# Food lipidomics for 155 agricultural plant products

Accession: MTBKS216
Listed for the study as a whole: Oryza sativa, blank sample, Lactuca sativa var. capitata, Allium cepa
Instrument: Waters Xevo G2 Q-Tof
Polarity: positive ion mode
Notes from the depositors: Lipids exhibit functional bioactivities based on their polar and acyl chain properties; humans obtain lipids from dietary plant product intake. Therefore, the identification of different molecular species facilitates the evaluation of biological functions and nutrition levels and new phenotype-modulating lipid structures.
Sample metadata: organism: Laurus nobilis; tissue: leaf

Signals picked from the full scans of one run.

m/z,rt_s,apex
203.1814,525,4.5e2
139.1238,525,4.3e2
189.1666,525,4.0e2
751.7049,526,2.1e3
1027.9237,526,1.4e3
749.6942,526,1.4e3
1060.9347,526,1.3e3
1055.6643,526,1.2e3
867.7988,526,8.7e2
993.8371,526,6.9e2
1059.7633,526,6.1e2
1081.9288,526,5.8e2
1035.8687,526,5.5e2
1020.8455,526,5.5e2
697.6258,527,2.6e3
1053.6755,527,1.0e3
930.8565,527,1.0e3
999.9310,527,8.0e2
936.8279,527,7.7e2
1041.9257,527,5.3e2
969.8792,527,5.2e2
475.4347,527,5.0e2
978.8060,527,4.7e2
1037.9352,528,2.3e3
1025.9109,528,1.4e3
935.8447,528,8.0e2
611.5506,528,7.6e2
1039.9078,528,6.9e2
1061.7741,528,6.2e2
849.8602,528,6.1e2
969.8554,528,5.5e2
986.9189,528,4.8e2
872.5793,528,4.8e2
461.4169,528,4.7e2
891.8098,530,2.5e3
776.7298,530,1.3e3
1235.0318,530,7.7e2
149.1325,530,5.5e2
1094.9233,530,4.6e2
207.1612,530,4.6e2
